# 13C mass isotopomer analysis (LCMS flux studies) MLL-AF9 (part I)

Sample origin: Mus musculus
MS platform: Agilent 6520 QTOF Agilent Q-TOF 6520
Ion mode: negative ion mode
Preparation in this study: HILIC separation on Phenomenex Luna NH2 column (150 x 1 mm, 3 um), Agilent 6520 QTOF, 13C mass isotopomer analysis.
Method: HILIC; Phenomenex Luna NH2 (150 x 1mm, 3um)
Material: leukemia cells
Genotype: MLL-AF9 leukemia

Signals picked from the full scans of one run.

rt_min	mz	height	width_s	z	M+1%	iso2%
2.31	271.153	9.9e3	8	-	-	-
2.31	465.296	9.7e3	9	-	-	-
2.31	399.052	9.6e3	4	-	-	-
2.31	453.331	8.6e3	12	1	29	36
2.31	345.117	7.4e3	7	1	25	-
2.32	530.301	3.1e5	7	1	25	39
2.32	528.288	2.5e4	6	-	-	-
2.32	557.327	2.4e4	5	-	-	-
2.32	235.180	2.2e4	4	-	-	-
2.32	506.323	1.7e4	6	1	29	-
2.32	502.270	1.3e4	7	1	28	-
2.32	325.034	9.0e3	6	1	22	-
2.32	391.288	7.4e3	5	1	24	-
2.32	478.295	6.7e3	6	1	40	-
2.34	554.345	3.1e5	5	1	28	-
2.34	582.376	1.4e5	6	1	31	14
2.34	480.308	8.4e4	6	1	27	9
2.34	580.360	6.1e4	4	1	33	-
2.34	566.380	2.3e4	6	1	32	-
2.34	552.330	2.1e4	6	1	33	-
2.34	255.232	1.8e4	7	1	20	-
2.34	526.316	1.3e4	5	1	33	-
2.34	1025.636	1.3e4	5	1	58	48
2.34	492.345	7.6e3	6	1	39	-
2.36	558.331	1.7e5	8	1	29	38
2.36	540.364	7.6e4	6	1	31	-
2.36	508.339	3.8e4	6	1	28	12
2.36	542.341	2.8e4	8	1	36	-
2.36	1053.663	1.3e4	5	1	52	49
2.36	1011.653	7.0e3	6	1	51	57
2.37	516.321	9.5e4	7	1	28	38
2.37	388.153	3.1e4	7	1	26	-
2.37	466.327	2.9e4	7	-	-	-
2.37	134.046	8.3e3	7	-	-	-
2.37	588.261	6.9e3	7	-	-	-
2.39	332.057	1.4e4	7	1	21	45
2.41	782.512	8.2e3	12	1	46	-
2.41	546.348	7.2e3	6	1	26	-
2.42	277.058	9.3e3	9	1	18	39
2.44	820.613	6.3e3	20	-	-	-
2.47	248.972	3.8e4	41	-	-	-
2.47	742.538	2.7e4	25	1	51	-
2.47	647.464	1.2e4	19	1	45	-
2.47	842.627	1.1e4	41	1	54	71
2.49	750.541	3.3e4	72	-	-	-
2.49	818.623	1.2e4	25	1	52	-
2.49	111.019	6.4e3	17	-	-	-
2.51	846.637	7.4e3	54	-	-	-
2.52	421.225	2.7e4	6	1	23	8
2.52	653.300	7.8e3	6	1	33	-
2.54	700.527	2.7e4	62	1	48	18
2.56	421.306	1.9e4	14	1	26	34
2.56	751.545	1.6e4	70	1	31	10
2.56	770.477	1.0e4	15	1	44	52
2.57	528.272	6.9e3	7	1	42	-
2.61	293.178	2.1e4	6	1	17	7
2.61	445.351	8.2e3	16	-	-	-
2.62	865.502	9.2e4	7	1	50	23
2.64	810.538	8.7e3	24	1	56	-
2.64	279.162	6.3e3	9	-	-	-
2.66	465.302	2.9e4	7	1	33	12
2.67	339.199	3.6e4	8	1	22	-
2.69	265.147	4.0e4	8	1	15	6
2.69	841.503	1.5e4	9	1	55	-
2.71	429.079	2.1e4	6	1	29	10
2.72	325.183	6.4e4	8	1	20	7
2.74	791.487	5.9e4	9	1	49	-
2.76	843.520	2.0e4	11	1	52	-
2.76	818.618	8.8e3	23	-	-	-
2.76	524.277	8.4e3	8	1	36	-
2.77	817.503	5.5e4	10	1	55	-
2.79	311.167	6.1e4	9	1	21	7
2.79	500.277	3.6e4	8	1	33	14
2.79	729.472	9.5e3	10	1	45	-
2.81	736.472	1.2e4	32	1	45	-
2.82	767.488	9.6e3	11	-	-	-
2.82	282.044	9.6e3	28	-	-	-
2.82	460.283	8.0e3	9	1	31	-
2.84	462.297	6.8e4	10	1	26	-
2.84	279.038	5.2e4	27	1	25	46
2.84	243.061	2.2e4	27	1	27	19
2.84	297.152	2.0e4	9	1	23	7
2.84	476.277	1.8e4	10	1	31	-
2.84	494.243	1.0e4	11	1	24	40
2.84	283.049	8.2e3	27	-	-	-
2.87	436.282	3.0e5	10	1	22	-
2.87	478.292	6.4e4	12	1	26	-
2.89	717.470	2.1e4	10	1	43	-
2.91	743.491	3.1e4	11	1	44	-
2.91	917.599	1.1e4	8	1	51	26
2.91	510.230	7.2e3	15	1	28	49
2.92	480.309	3.6e5	12	1	24	6
2.92	452.277	1.4e5	11	1	24	7
2.92	464.313	9.4e4	12	1	26	-
2.92	769.503	3.1e4	15	1	52	-
2.92	538.266	1.3e4	13	-	-	-
2.96	209.084	1.4e4	10	1	11	14
2.97	438.296	5.1e4	13	1	24	15
2.97	793.502	4.6e4	18	1	52	-
3.01	819.518	1.7e5	13	1	50	17
